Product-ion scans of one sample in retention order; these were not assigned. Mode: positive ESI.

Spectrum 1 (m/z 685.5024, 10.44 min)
peak_list:
- [447.305, 100]
- [505.348, 88]
- [389.262, 84]
- [679.479, 78]
- [621.436, 76]
- [563.391, 71]
- [467.322, 56]
- [233.182, 47]
- [438.299, 47]
- [496.342, 45]

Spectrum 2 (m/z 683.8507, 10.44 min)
peak_list:
- [447.306, 100]
- [505.351, 87]
- [679.479, 76]
- [389.261, 74]
- [175.138, 74]
- [563.393, 74]
- [621.438, 68]
- [233.181, 68]
- [117.094, 55]
- [467.324, 45]

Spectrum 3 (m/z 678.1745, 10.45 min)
peak_list:
- [447.306, 100]
- [505.348, 82]
- [175.138, 78]
- [621.438, 74]
- [389.263, 53]
- [233.179, 38]
- [117.096, 37]
- [563.389, 36]
- [467.323, 31]
- [506.354, 27]

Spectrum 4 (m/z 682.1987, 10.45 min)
peak_list:
- [447.305, 100]
- [505.348, 89]
- [621.435, 88]
- [389.261, 84]
- [563.392, 79]
- [679.479, 77]
- [175.138, 66]
- [117.094, 61]
- [233.181, 61]
- [438.299, 44]

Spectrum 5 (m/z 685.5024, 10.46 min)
peak_list:
- [447.305, 100]
- [389.261, 85]
- [563.392, 82]
- [505.350, 79]
- [621.436, 69]
- [679.478, 69]
- [438.300, 59]
- [409.278, 57]
- [467.320, 52]
- [117.094, 49]

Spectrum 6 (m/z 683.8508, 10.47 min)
peak_list:
- [447.304, 100]
- [389.261, 100]
- [505.350, 94]
- [563.393, 83]
- [679.480, 80]
- [621.435, 77]
- [117.095, 55]
- [175.137, 50]
- [409.278, 50]
- [467.320, 49]

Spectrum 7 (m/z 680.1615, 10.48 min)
peak_list:
- [447.304, 100]
- [175.137, 81]
- [389.261, 80]
- [505.346, 80]
- [621.436, 67]
- [563.391, 64]
- [233.182, 60]
- [117.094, 54]
- [313.208, 34]
- [467.325, 21]

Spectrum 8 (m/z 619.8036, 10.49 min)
peak_list:
- [157.127, 100]
- [540.019, 62]
- [429.293, 33]
- [371.253, 32]
- [415.984, 27]
- [558.032, 26]
- [393.978, 25]
- [478.008, 21]
- [295.198, 20]
- [351.965, 20]

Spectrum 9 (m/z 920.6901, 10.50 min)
peak_list:
- [157.127, 100]
- [215.170, 52]
- [175.139, 22]
- [115.078, 19]
- [158.128, 18]
- [117.095, 18]
- [371.253, 16]
- [233.180, 15]
- [206.144, 15]
- [505.352, 14]

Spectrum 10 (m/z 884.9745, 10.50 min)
peak_list:
- [433.286, 100]
- [781.557, 98]
- [839.597, 97]
- [723.502, 95]
- [709.494, 93]
- [665.458, 93]
- [679.472, 84]
- [825.584, 81]
- [607.431, 80]
- [549.375, 73]

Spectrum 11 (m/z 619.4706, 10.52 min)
peak_list:
- [157.127, 100]
- [540.022, 82]
- [429.294, 53]
- [371.253, 47]
- [487.342, 41]
- [478.003, 33]
- [558.030, 28]
- [527.370, 25]
- [353.242, 25]
- [393.982, 23]

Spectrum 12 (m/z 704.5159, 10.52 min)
peak_list:
- [115.080, 100]
- [117.095, 99]
- [175.139, 80]
- [679.480, 76]
- [447.303, 75]
- [503.333, 71]
- [505.349, 70]
- [389.264, 57]
- [445.290, 57]
- [563.393, 56]

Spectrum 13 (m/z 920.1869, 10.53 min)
peak_list:
- [157.128, 100]
- [215.169, 34]
- [175.140, 21]
- [233.182, 21]
- [117.094, 16]
- [353.241, 15]
- [429.297, 14]
- [177.122, 14]
- [371.250, 14]
- [724.505, 13]

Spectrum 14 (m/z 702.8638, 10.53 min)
peak_list:
- [447.310, 100]
- [175.139, 87]
- [115.079, 84]
- [117.093, 77]
- [621.437, 72]
- [505.350, 69]
- [389.264, 64]
- [445.291, 62]
- [233.182, 61]
- [563.396, 44]

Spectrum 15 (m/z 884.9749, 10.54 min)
peak_list:
- [607.419, 100]
- [665.465, 99]
- [767.539, 86]
- [709.501, 84]
- [781.550, 81]
- [117.094, 74]
- [549.376, 74]
- [723.510, 72]
- [447.304, 66]
- [593.406, 63]

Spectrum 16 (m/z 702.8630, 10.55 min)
peak_list:
- [115.078, 100]
- [389.262, 91]
- [505.351, 86]
- [447.306, 73]
- [679.481, 72]
- [175.139, 71]
- [117.095, 65]
- [233.182, 63]
- [563.393, 60]
- [387.244, 56]

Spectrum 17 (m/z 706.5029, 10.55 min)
peak_list:
- [706.502, 100]
- [447.305, 16]
- [389.262, 14]
- [117.094, 12]
- [679.481, 11]
- [621.442, 10]
- [505.349, 10]
- [175.136, 9]
- [233.180, 9]
- [409.276, 9]

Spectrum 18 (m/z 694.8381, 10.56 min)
peak_list:
- [175.135, 100]
- [233.182, 91]
- [505.351, 57]
- [554.388, 54]
- [621.431, 52]
- [679.477, 52]
- [117.095, 46]
- [665.464, 44]
- [447.308, 42]
- [563.381, 41]

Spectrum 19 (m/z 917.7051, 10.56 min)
peak_list:
- [157.126, 100]
- [175.137, 64]
- [215.170, 60]
- [117.095, 47]
- [115.076, 44]
- [233.179, 42]
- [723.509, 41]
- [825.573, 35]
- [651.450, 33]
- [665.465, 32]

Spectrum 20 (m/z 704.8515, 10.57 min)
peak_list:
- [447.306, 100]
- [505.351, 85]
- [679.479, 82]
- [117.094, 73]
- [621.439, 72]
- [389.264, 72]
- [175.138, 66]
- [563.394, 59]
- [467.317, 53]
- [438.302, 52]

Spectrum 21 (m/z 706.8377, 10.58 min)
peak_list:
- [706.836, 100]
- [447.306, 26]
- [389.263, 24]
- [621.438, 17]
- [563.393, 15]
- [679.481, 15]
- [505.349, 14]
- [467.322, 14]
- [438.304, 13]
- [380.256, 12]

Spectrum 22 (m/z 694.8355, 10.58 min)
peak_list:
- [175.139, 100]
- [505.350, 93]
- [563.398, 88]
- [447.307, 82]
- [621.437, 71]
- [389.262, 69]
- [117.094, 66]
- [607.423, 66]
- [503.340, 60]
- [679.483, 60]

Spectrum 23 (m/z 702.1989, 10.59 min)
peak_list:
- [447.306, 100]
- [389.262, 85]
- [233.181, 68]
- [505.351, 66]
- [679.484, 65]
- [621.437, 65]
- [117.094, 63]
- [175.138, 61]
- [563.393, 60]
- [313.210, 38]

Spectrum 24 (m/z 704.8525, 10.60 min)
peak_list:
- [447.306, 100]
- [505.348, 86]
- [389.262, 76]
- [679.481, 74]
- [621.440, 64]
- [563.393, 61]
- [438.299, 56]
- [175.138, 51]
- [467.323, 48]
- [409.280, 48]

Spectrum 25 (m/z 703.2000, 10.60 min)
peak_list:
- [447.308, 100]
- [505.349, 93]
- [679.480, 90]
- [389.263, 84]
- [175.138, 80]
- [563.395, 79]
- [233.182, 74]
- [621.437, 63]
- [438.301, 54]
- [467.322, 52]

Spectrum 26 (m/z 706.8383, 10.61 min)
peak_list:
- [706.838, 100]
- [447.308, 19]
- [389.263, 17]
- [505.351, 15]
- [679.484, 14]
- [621.438, 14]
- [496.345, 14]
- [175.138, 13]
- [438.304, 13]
- [409.278, 12]

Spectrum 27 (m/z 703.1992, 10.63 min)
peak_list:
- [447.306, 100]
- [389.263, 79]
- [505.349, 74]
- [679.481, 69]
- [175.138, 66]
- [563.393, 63]
- [621.440, 59]
- [233.182, 58]
- [117.095, 52]
- [467.321, 48]

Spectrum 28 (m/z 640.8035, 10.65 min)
peak_list:
- [157.127, 100]
- [429.292, 60]
- [621.437, 45]
- [411.289, 33]
- [487.334, 32]
- [233.181, 27]
- [117.094, 24]
- [215.175, 20]
- [400.273, 20]
- [115.080, 19]

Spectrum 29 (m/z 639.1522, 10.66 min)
peak_list:
- [157.128, 100]
- [233.177, 34]
- [371.256, 31]
- [429.296, 26]
- [215.169, 23]
- [621.431, 20]
- [353.245, 16]
- [622.440, 15]
- [117.098, 15]
- [469.328, 13]

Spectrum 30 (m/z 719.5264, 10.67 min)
peak_list:
- [503.334, 100]
- [445.293, 99]
- [505.354, 92]
- [233.181, 92]
- [117.095, 90]
- [665.462, 89]
- [175.138, 85]
- [389.266, 84]
- [115.078, 84]
- [491.334, 77]

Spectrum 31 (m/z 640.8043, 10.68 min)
peak_list:
- [157.126, 100]
- [371.251, 38]
- [115.077, 34]
- [313.208, 27]
- [233.180, 26]
- [487.338, 25]
- [117.094, 24]
- [603.420, 24]
- [215.170, 23]
- [429.292, 21]

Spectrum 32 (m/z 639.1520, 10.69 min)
peak_list:
- [157.126, 100]
- [215.173, 67]
- [371.254, 43]
- [429.292, 41]
- [233.180, 35]
- [255.166, 28]
- [115.079, 24]
- [117.095, 24]
- [621.432, 23]
- [488.339, 22]

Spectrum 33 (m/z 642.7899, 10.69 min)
peak_list:
- [642.790, 100]
- [157.126, 22]
- [371.250, 21]
- [429.292, 20]
- [215.168, 16]
- [487.346, 12]
- [411.287, 11]
- [255.166, 9]
- [353.239, 9]
- [313.199, 8]

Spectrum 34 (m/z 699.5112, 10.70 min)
peak_list:
- [505.351, 100]
- [447.305, 90]
- [389.263, 84]
- [233.181, 76]
- [679.480, 74]
- [563.393, 73]
- [621.440, 72]
- [175.138, 63]
- [117.095, 60]
- [331.220, 37]

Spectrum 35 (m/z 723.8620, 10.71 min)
peak_list:
- [115.078, 100]
- [721.749, 82]
- [722.007, 65]
- [447.303, 51]
- [445.288, 50]
- [721.496, 45]
- [387.245, 41]
- [389.262, 39]
- [185.124, 39]
- [722.248, 38]

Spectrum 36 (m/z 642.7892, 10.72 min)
peak_list:
- [642.788, 100]
- [157.127, 29]
- [429.291, 11]
- [371.253, 11]
- [621.437, 11]
- [545.391, 10]
- [215.169, 9]
- [353.242, 9]
- [117.097, 6]
- [255.162, 6]

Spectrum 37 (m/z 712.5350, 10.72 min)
peak_list:
- [710.747, 100]
- [711.001, 69]
- [608.411, 68]
- [710.492, 63]
- [552.355, 55]
- [87.048, 49]
- [495.278, 41]
- [664.481, 40]
- [417.255, 39]
- [475.293, 38]

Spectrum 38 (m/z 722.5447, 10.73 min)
peak_list:
- [389.262, 100]
- [679.483, 100]
- [175.139, 95]
- [505.346, 92]
- [117.095, 84]
- [447.310, 73]
- [115.079, 73]
- [387.246, 63]
- [621.438, 63]
- [233.182, 60]

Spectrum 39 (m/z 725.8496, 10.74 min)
peak_list:
- [725.850, 100]
- [389.264, 16]
- [447.303, 15]
- [685.456, 14]
- [467.323, 13]
- [706.169, 10]
- [679.480, 10]
- [505.345, 9]
- [438.300, 9]
- [117.095, 9]

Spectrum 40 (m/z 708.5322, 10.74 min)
peak_list:
- [706.503, 100]
- [706.167, 59]
- [706.836, 50]
- [551.345, 26]
- [495.280, 24]
- [607.410, 23]
- [663.471, 18]
- [608.413, 11]
- [552.348, 8]
- [496.285, 6]

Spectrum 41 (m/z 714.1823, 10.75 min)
peak_list:
- [711.249, 100]
- [710.740, 93]
- [710.993, 75]
- [679.480, 68]
- [389.261, 67]
- [505.351, 61]
- [563.400, 60]
- [87.047, 58]
- [533.348, 54]
- [417.258, 53]

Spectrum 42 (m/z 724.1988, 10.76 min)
peak_list:
- [389.262, 100]
- [447.306, 80]
- [563.393, 71]
- [679.478, 70]
- [233.182, 69]
- [117.095, 62]
- [467.319, 56]
- [175.138, 54]
- [621.438, 52]
- [505.350, 52]

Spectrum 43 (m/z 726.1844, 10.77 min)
peak_list:
- [726.187, 100]
- [447.306, 27]
- [505.348, 21]
- [389.261, 18]
- [438.299, 18]
- [233.182, 15]
- [679.480, 15]
- [563.392, 14]
- [621.440, 14]
- [117.095, 11]

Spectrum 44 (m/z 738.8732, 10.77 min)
peak_list:
- [736.262, 100]
- [175.136, 80]
- [736.515, 74]
- [313.208, 61]
- [115.078, 51]
- [737.253, 51]
- [331.216, 49]
- [389.258, 48]
- [157.126, 39]
- [518.859, 39]

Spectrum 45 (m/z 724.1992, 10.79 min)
peak_list:
- [447.306, 100]
- [389.263, 84]
- [175.138, 78]
- [679.482, 76]
- [563.396, 75]
- [505.349, 72]
- [621.435, 62]
- [117.094, 57]
- [233.183, 56]
- [409.280, 54]

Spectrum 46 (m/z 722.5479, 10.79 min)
peak_list:
- [447.307, 100]
- [621.437, 85]
- [679.483, 84]
- [389.261, 82]
- [175.137, 81]
- [505.350, 81]
- [563.393, 77]
- [117.095, 63]
- [233.181, 60]
- [438.302, 52]

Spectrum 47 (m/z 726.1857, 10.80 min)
peak_list:
- [726.187, 100]
- [447.307, 29]
- [389.264, 21]
- [438.301, 20]
- [409.277, 14]
- [679.484, 14]
- [505.347, 14]
- [467.322, 14]
- [621.436, 13]
- [563.391, 12]

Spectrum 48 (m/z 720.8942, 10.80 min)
peak_list:
- [447.305, 100]
- [389.263, 88]
- [505.351, 83]
- [117.094, 80]
- [621.437, 75]
- [175.139, 69]
- [563.392, 68]
- [233.181, 67]
- [679.482, 63]
- [467.321, 35]

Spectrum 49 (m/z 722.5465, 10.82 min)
peak_list:
- [447.306, 100]
- [389.262, 86]
- [621.437, 71]
- [175.138, 70]
- [505.350, 65]
- [679.480, 64]
- [563.391, 57]
- [233.182, 51]
- [409.278, 50]
- [438.301, 49]

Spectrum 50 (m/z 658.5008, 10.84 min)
peak_list:
- [157.128, 100]
- [117.097, 34]
- [175.140, 34]
- [233.184, 31]
- [487.335, 31]
- [115.080, 30]
- [215.166, 30]
- [371.249, 28]
- [429.294, 25]
- [313.207, 15]

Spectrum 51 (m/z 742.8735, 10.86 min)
peak_list:
- [725.847, 100]
- [740.862, 97]
- [387.246, 96]
- [115.081, 94]
- [725.512, 89]
- [740.530, 71]
- [740.203, 60]
- [445.284, 54]
- [185.123, 53]
- [389.261, 51]

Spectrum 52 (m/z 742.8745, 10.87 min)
peak_list:
- [387.245, 100]
- [445.291, 90]
- [725.850, 81]
- [115.078, 73]
- [679.481, 59]
- [740.526, 55]
- [233.182, 53]
- [725.514, 51]
- [740.198, 49]
- [740.861, 47]

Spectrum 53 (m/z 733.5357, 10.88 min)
peak_list:
- [447.310, 100]
- [233.182, 93]
- [175.137, 92]
- [679.478, 84]
- [475.302, 75]
- [607.423, 72]
- [117.093, 69]
- [621.431, 68]
- [651.439, 58]
- [709.488, 58]

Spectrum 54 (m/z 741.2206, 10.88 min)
peak_list:
- [115.078, 100]
- [445.291, 67]
- [387.248, 66]
- [117.094, 36]
- [175.139, 33]
- [725.516, 30]
- [233.184, 29]
- [505.339, 26]
- [737.521, 26]
- [561.378, 25]

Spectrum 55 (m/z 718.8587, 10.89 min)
peak_list:
- [233.182, 100]
- [175.137, 79]
- [505.352, 78]
- [117.095, 77]
- [447.308, 70]
- [621.437, 65]
- [389.263, 53]
- [679.480, 53]
- [563.395, 52]
- [157.125, 36]

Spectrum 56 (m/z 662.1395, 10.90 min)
peak_list:
- [662.138, 100]
- [157.127, 27]
- [621.435, 16]
- [353.237, 12]
- [447.303, 12]
- [469.334, 11]
- [371.252, 10]
- [175.138, 9]
- [97.069, 9]
- [429.307, 8]

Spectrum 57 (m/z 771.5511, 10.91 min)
peak_list:
- [607.415, 100]
- [651.445, 95]
- [477.321, 84]
- [679.478, 80]
- [709.496, 80]
- [737.537, 79]
- [725.506, 78]
- [769.533, 75]
- [233.179, 70]
- [419.274, 69]

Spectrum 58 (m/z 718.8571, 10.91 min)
peak_list:
- [505.350, 100]
- [447.310, 83]
- [175.139, 82]
- [563.394, 81]
- [389.263, 78]
- [117.095, 72]
- [679.481, 71]
- [233.184, 68]
- [621.438, 64]
- [115.079, 50]

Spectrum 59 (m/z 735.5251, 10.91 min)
peak_list:
- [447.308, 100]
- [115.078, 71]
- [549.381, 70]
- [607.417, 67]
- [665.461, 67]
- [505.349, 59]
- [593.405, 59]
- [621.440, 58]
- [417.263, 58]
- [389.263, 57]

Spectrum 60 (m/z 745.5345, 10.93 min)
peak_list:
- [745.534, 100]
- [725.858, 39]
- [387.247, 25]
- [737.520, 23]
- [725.516, 21]
- [447.306, 19]
- [115.081, 19]
- [175.137, 18]
- [496.340, 18]
- [389.261, 17]

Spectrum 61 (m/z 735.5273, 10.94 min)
peak_list:
- [447.309, 100]
- [389.264, 82]
- [563.392, 77]
- [709.497, 76]
- [679.480, 70]
- [476.310, 68]
- [117.093, 62]
- [505.347, 60]
- [491.332, 60]
- [723.521, 59]

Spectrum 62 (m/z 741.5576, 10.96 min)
peak_list:
- [117.096, 100]
- [447.306, 74]
- [233.181, 68]
- [389.261, 63]
- [679.477, 58]
- [737.525, 57]
- [175.139, 55]
- [505.349, 55]
- [563.392, 55]
- [621.436, 51]

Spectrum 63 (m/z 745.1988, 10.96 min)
peak_list:
- [745.197, 100]
- [447.306, 19]
- [737.523, 18]
- [175.137, 17]
- [679.480, 15]
- [389.264, 14]
- [117.095, 14]
- [505.348, 14]
- [233.180, 13]
- [496.344, 11]

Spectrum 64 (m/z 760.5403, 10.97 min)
peak_list:
- [433.292, 100]
- [593.406, 72]
- [491.330, 64]
- [607.424, 60]
- [709.491, 60]
- [549.377, 53]
- [651.448, 52]
- [723.501, 52]
- [505.346, 51]
- [389.263, 48]

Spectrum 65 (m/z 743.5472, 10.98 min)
peak_list:
- [389.262, 100]
- [737.524, 98]
- [447.306, 98]
- [563.394, 92]
- [505.349, 91]
- [175.137, 90]
- [621.439, 81]
- [233.182, 78]
- [117.096, 72]
- [679.480, 67]

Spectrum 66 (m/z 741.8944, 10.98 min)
peak_list:
- [175.138, 100]
- [505.349, 83]
- [117.094, 79]
- [447.306, 79]
- [679.483, 76]
- [389.263, 75]
- [737.523, 73]
- [233.181, 73]
- [621.436, 67]
- [563.393, 59]

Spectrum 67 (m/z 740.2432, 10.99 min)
peak_list:
- [233.183, 100]
- [447.304, 86]
- [117.095, 77]
- [175.138, 75]
- [505.350, 74]
- [679.477, 60]
- [737.525, 58]
- [389.263, 56]
- [621.435, 49]
- [563.392, 38]

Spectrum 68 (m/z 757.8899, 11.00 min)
peak_list:
- [665.463, 100]
- [175.138, 96]
- [117.093, 67]
- [607.417, 66]
- [233.183, 65]
- [679.478, 57]
- [651.453, 56]
- [753.518, 56]
- [433.284, 54]
- [535.358, 47]

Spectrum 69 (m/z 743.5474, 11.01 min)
peak_list:
- [389.263, 100]
- [447.305, 97]
- [505.351, 77]
- [233.183, 76]
- [679.483, 73]
- [737.525, 70]
- [175.138, 68]
- [563.394, 67]
- [621.435, 66]
- [117.095, 66]

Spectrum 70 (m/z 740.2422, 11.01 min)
peak_list:
- [447.305, 100]
- [505.350, 97]
- [175.137, 94]
- [389.263, 91]
- [737.523, 87]
- [621.436, 83]
- [563.394, 82]
- [679.484, 73]
- [117.095, 60]
- [233.183, 60]

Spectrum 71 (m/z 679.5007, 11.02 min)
peak_list:
- [157.127, 100]
- [117.093, 39]
- [429.296, 38]
- [371.250, 32]
- [175.140, 31]
- [677.467, 28]
- [215.172, 27]
- [563.401, 25]
- [411.281, 24]
- [353.246, 22]

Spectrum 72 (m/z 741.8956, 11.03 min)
peak_list:
- [447.307, 100]
- [505.351, 73]
- [389.263, 70]
- [737.525, 70]
- [175.138, 68]
- [117.095, 60]
- [233.182, 59]
- [679.481, 56]
- [621.440, 54]
- [563.393, 54]

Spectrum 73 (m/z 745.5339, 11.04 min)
peak_list:
- [745.534, 100]
- [389.262, 27]
- [447.308, 24]
- [467.323, 22]
- [438.300, 22]
- [409.280, 22]
- [505.350, 21]
- [737.526, 21]
- [563.394, 20]
- [175.137, 19]

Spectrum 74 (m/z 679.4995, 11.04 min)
peak_list:
- [157.125, 100]
- [215.174, 38]
- [117.095, 37]
- [429.294, 36]
- [233.180, 36]
- [371.241, 28]
- [487.339, 23]
- [313.214, 22]
- [621.427, 22]
- [411.294, 21]

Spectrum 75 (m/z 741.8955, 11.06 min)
peak_list:
- [447.306, 100]
- [505.348, 90]
- [737.524, 81]
- [175.138, 80]
- [621.438, 77]
- [679.480, 74]
- [233.181, 71]
- [389.264, 71]
- [563.395, 70]
- [117.095, 68]

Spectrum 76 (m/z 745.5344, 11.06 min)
peak_list:
- [745.533, 100]
- [447.307, 33]
- [389.263, 28]
- [409.278, 25]
- [679.480, 24]
- [467.321, 23]
- [505.348, 21]
- [737.525, 21]
- [438.300, 21]
- [621.435, 21]

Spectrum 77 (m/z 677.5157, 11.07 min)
peak_list:
- [157.126, 100]
- [429.293, 23]
- [233.180, 22]
- [487.338, 22]
- [295.197, 20]
- [215.171, 20]
- [117.097, 15]
- [545.383, 13]
- [353.243, 12]
- [621.438, 11]

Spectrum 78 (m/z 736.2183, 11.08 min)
peak_list:
- [175.137, 100]
- [117.095, 62]
- [233.183, 57]
- [505.353, 43]
- [447.308, 43]
- [563.393, 36]
- [157.126, 35]
- [621.444, 31]
- [389.260, 27]
- [506.357, 27]

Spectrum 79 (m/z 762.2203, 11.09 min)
peak_list:
- [115.078, 100]
- [387.246, 73]
- [760.207, 68]
- [745.196, 60]
- [759.872, 57]
- [445.291, 50]
- [503.336, 46]
- [117.095, 38]
- [759.551, 36]
- [233.181, 36]

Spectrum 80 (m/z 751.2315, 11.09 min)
peak_list:
- [117.096, 100]
- [737.525, 67]
- [233.182, 57]
- [680.485, 57]
- [175.140, 55]
- [679.469, 52]
- [417.261, 50]
- [621.439, 50]
- [505.342, 44]
- [389.261, 44]

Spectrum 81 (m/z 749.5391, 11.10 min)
peak_list:
- [745.868, 100]
- [746.201, 69]
- [746.540, 45]
- [745.529, 27]
- [563.393, 21]
- [117.096, 20]
- [475.301, 20]
- [737.524, 17]
- [233.180, 16]
- [621.434, 15]

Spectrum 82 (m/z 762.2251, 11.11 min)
peak_list:
- [115.080, 100]
- [445.291, 62]
- [387.249, 43]
- [563.398, 40]
- [745.201, 38]
- [503.341, 36]
- [561.373, 35]
- [744.864, 35]
- [117.097, 29]
- [389.264, 28]

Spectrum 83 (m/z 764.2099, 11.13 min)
peak_list:
- [764.212, 100]
- [745.202, 43]
- [744.858, 37]
- [745.540, 20]
- [679.472, 19]
- [563.391, 18]
- [505.345, 18]
- [387.247, 18]
- [445.291, 16]
- [737.520, 16]

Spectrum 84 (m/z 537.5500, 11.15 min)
peak_list:
- [282.287, 100]
- [283.293, 17]
- [299.316, 15]
- [281.303, 10]
- [300.319, 3]

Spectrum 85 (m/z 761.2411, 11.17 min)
peak_list:
- [175.137, 100]
- [447.310, 95]
- [117.095, 82]
- [233.179, 71]
- [737.525, 64]
- [389.261, 57]
- [621.430, 54]
- [115.079, 53]
- [505.352, 53]
- [679.480, 49]

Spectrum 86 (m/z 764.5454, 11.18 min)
peak_list:
- [764.548, 100]
- [737.520, 30]
- [447.302, 22]
- [438.302, 22]
- [117.095, 22]
- [505.349, 22]
- [525.362, 17]
- [389.261, 17]
- [621.437, 15]
- [561.379, 14]

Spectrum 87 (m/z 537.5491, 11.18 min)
peak_list:
- [282.286, 100]
- [283.289, 26]
- [281.304, 16]
- [299.315, 11]
- [537.550, 5]

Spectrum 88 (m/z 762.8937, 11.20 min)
peak_list:
- [447.305, 100]
- [505.349, 93]
- [737.519, 84]
- [563.391, 84]
- [679.476, 76]
- [117.095, 73]
- [233.182, 73]
- [175.137, 69]
- [389.263, 64]
- [621.432, 59]

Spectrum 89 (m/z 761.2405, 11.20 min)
peak_list:
- [505.347, 100]
- [175.138, 95]
- [447.306, 88]
- [233.181, 80]
- [389.261, 78]
- [117.093, 71]
- [737.519, 60]
- [679.475, 57]
- [563.390, 55]
- [409.278, 49]

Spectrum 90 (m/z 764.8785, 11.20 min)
peak_list:
- [764.876, 100]
- [447.304, 55]
- [679.482, 40]
- [737.521, 36]
- [389.260, 35]
- [505.349, 31]
- [621.432, 29]
- [496.345, 25]
- [563.392, 23]
- [467.323, 23]

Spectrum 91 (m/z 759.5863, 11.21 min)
peak_list:
- [175.137, 100]
- [447.305, 96]
- [505.350, 87]
- [233.181, 74]
- [679.480, 68]
- [389.260, 66]
- [117.094, 59]
- [563.390, 58]
- [621.435, 49]
- [115.077, 48]

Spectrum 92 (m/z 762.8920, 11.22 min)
peak_list:
- [117.094, 100]
- [389.261, 93]
- [505.349, 91]
- [679.474, 90]
- [447.304, 89]
- [233.182, 83]
- [175.137, 79]
- [737.522, 78]
- [563.391, 71]
- [467.321, 55]

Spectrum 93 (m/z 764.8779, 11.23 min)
peak_list:
- [764.881, 100]
- [447.304, 30]
- [233.180, 29]
- [496.342, 25]
- [389.262, 24]
- [737.517, 24]
- [679.478, 23]
- [505.349, 22]
- [409.278, 22]
- [438.297, 22]

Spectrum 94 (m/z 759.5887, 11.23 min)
peak_list:
- [447.304, 100]
- [505.347, 91]
- [175.138, 88]
- [563.392, 84]
- [737.522, 78]
- [117.094, 77]
- [389.260, 69]
- [233.182, 67]
- [621.436, 66]
- [679.482, 63]

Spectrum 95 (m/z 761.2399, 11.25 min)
peak_list:
- [447.305, 100]
- [175.137, 97]
- [505.348, 86]
- [737.524, 81]
- [233.181, 75]
- [389.261, 72]
- [117.094, 69]
- [563.392, 65]
- [679.479, 64]
- [621.433, 57]

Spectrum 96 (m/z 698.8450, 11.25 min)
peak_list:
- [157.125, 100]
- [175.138, 36]
- [215.171, 34]
- [371.248, 25]
- [429.290, 22]
- [546.380, 20]
- [545.376, 17]
- [661.465, 14]
- [679.479, 14]
- [621.442, 13]

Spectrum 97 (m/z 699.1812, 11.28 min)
peak_list:
- [157.128, 100]
- [331.216, 49]
- [429.290, 46]
- [371.248, 46]
- [563.393, 38]
- [679.476, 35]
- [233.179, 34]
- [295.190, 31]
- [291.222, 30]
- [215.169, 30]

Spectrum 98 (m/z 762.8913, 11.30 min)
peak_list:
- [389.260, 100]
- [447.304, 100]
- [505.347, 83]
- [737.520, 83]
- [679.477, 81]
- [233.180, 80]
- [621.439, 76]
- [563.391, 75]
- [175.137, 71]
- [117.094, 70]

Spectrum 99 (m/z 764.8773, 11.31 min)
peak_list:
- [764.875, 100]
- [389.261, 28]
- [447.303, 28]
- [467.321, 26]
- [380.255, 25]
- [737.518, 25]
- [409.276, 25]
- [438.299, 24]
- [505.348, 21]
- [621.432, 21]

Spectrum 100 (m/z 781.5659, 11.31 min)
peak_list:
- [115.079, 100]
- [445.290, 89]
- [387.242, 72]
- [779.557, 68]
- [779.218, 59]
- [764.880, 50]
- [175.139, 48]
- [561.376, 48]
- [117.093, 44]
- [503.332, 40]

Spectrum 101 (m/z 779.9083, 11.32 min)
peak_list:
- [115.078, 100]
- [445.287, 61]
- [503.333, 61]
- [175.136, 52]
- [117.095, 37]
- [677.460, 37]
- [764.534, 36]
- [387.252, 35]
- [389.260, 30]
- [289.202, 26]

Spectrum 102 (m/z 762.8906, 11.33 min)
peak_list:
- [447.304, 100]
- [389.261, 75]
- [505.346, 75]
- [563.390, 72]
- [175.137, 65]
- [679.474, 62]
- [467.317, 60]
- [117.094, 60]
- [737.520, 59]
- [621.433, 51]

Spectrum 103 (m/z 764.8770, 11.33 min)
peak_list:
- [764.878, 100]
- [447.305, 34]
- [389.261, 29]
- [737.520, 28]
- [409.277, 26]
- [563.388, 26]
- [467.320, 24]
- [438.299, 24]
- [505.348, 23]
- [621.433, 20]

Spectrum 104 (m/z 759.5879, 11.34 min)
peak_list:
- [447.304, 100]
- [175.137, 82]
- [117.094, 79]
- [505.347, 74]
- [679.476, 72]
- [621.433, 69]
- [389.260, 69]
- [233.180, 67]
- [737.522, 65]
- [563.391, 52]

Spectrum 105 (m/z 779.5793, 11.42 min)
peak_list:
- [175.135, 100]
- [117.094, 72]
- [505.344, 68]
- [233.182, 62]
- [737.520, 50]
- [115.079, 42]
- [563.390, 39]
- [621.434, 39]
- [389.258, 38]
- [387.240, 33]

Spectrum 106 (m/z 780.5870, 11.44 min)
peak_list:
- [233.179, 100]
- [389.263, 95]
- [175.136, 92]
- [505.345, 88]
- [737.518, 84]
- [563.388, 79]
- [117.094, 77]
- [447.305, 74]
- [679.475, 72]
- [621.431, 65]

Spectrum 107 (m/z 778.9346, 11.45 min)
peak_list:
- [233.179, 100]
- [117.092, 91]
- [175.137, 88]
- [505.347, 83]
- [563.389, 71]
- [447.308, 71]
- [737.522, 65]
- [389.262, 59]
- [679.477, 51]
- [186.127, 46]

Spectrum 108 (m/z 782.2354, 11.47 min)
peak_list:
- [117.094, 100]
- [505.348, 81]
- [679.476, 75]
- [447.303, 75]
- [175.139, 73]
- [563.388, 73]
- [233.178, 72]
- [621.433, 71]
- [389.258, 69]
- [737.518, 63]

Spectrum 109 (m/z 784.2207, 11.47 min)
peak_list:
- [784.224, 100]
- [389.258, 36]
- [447.300, 35]
- [737.518, 30]
- [525.360, 29]
- [467.318, 27]
- [117.092, 23]
- [563.390, 22]
- [621.432, 22]
- [505.344, 22]

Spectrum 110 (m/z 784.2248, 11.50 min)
peak_list:
- [784.221, 100]
- [447.302, 40]
- [505.347, 32]
- [679.474, 31]
- [737.518, 28]
- [563.385, 28]
- [389.259, 27]
- [525.360, 27]
- [438.298, 25]
- [117.094, 24]

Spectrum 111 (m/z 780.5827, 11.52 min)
peak_list:
- [447.300, 100]
- [175.136, 97]
- [117.093, 95]
- [505.344, 86]
- [233.179, 86]
- [389.258, 83]
- [737.519, 77]
- [563.386, 71]
- [679.472, 70]
- [621.431, 68]

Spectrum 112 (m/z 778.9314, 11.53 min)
peak_list:
- [447.299, 100]
- [175.136, 97]
- [233.179, 95]
- [505.343, 88]
- [117.093, 70]
- [621.430, 62]
- [389.259, 56]
- [563.385, 53]
- [679.473, 53]
- [737.518, 52]

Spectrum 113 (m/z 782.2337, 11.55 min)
peak_list:
- [447.300, 100]
- [389.258, 90]
- [175.136, 80]
- [563.386, 79]
- [737.514, 76]
- [117.093, 71]
- [505.344, 71]
- [233.179, 70]
- [621.429, 67]
- [679.473, 58]

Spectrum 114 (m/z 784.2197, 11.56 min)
peak_list:
- [784.220, 100]
- [447.301, 33]
- [467.317, 30]
- [389.258, 26]
- [496.339, 26]
- [409.272, 24]
- [679.469, 24]
- [117.094, 23]
- [505.346, 22]
- [233.179, 22]

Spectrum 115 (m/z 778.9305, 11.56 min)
peak_list:
- [175.135, 100]
- [233.179, 74]
- [563.388, 69]
- [447.300, 67]
- [505.344, 64]
- [621.428, 63]
- [389.259, 57]
- [117.094, 55]
- [737.519, 52]
- [679.473, 52]

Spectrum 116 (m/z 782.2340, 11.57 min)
peak_list:
- [447.302, 100]
- [389.258, 89]
- [505.345, 84]
- [679.470, 80]
- [117.093, 68]
- [737.517, 68]
- [175.136, 67]
- [621.432, 65]
- [233.179, 64]
- [563.385, 63]

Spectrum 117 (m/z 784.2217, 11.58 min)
peak_list:
- [784.221, 100]
- [389.259, 36]
- [447.299, 32]
- [467.318, 31]
- [496.339, 28]
- [737.519, 28]
- [505.344, 28]
- [438.297, 25]
- [621.429, 23]
- [563.385, 22]

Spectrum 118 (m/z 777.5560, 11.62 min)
peak_list:
- [233.179, 100]
- [175.136, 96]
- [117.093, 85]
- [505.343, 80]
- [563.387, 65]
- [447.301, 62]
- [737.515, 60]
- [389.256, 57]
- [679.473, 49]
- [157.126, 47]

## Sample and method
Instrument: impact
Study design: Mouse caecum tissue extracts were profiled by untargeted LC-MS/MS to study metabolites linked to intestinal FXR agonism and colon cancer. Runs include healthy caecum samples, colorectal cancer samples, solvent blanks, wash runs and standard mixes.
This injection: run type: blank; method: C18 RP-UHPLC, Bruker Maxis Impact, positive ESI
Title: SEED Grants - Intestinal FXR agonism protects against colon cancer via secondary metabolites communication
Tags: SEED Grants, Mouse, GNPS, Metabolomics
MassIVE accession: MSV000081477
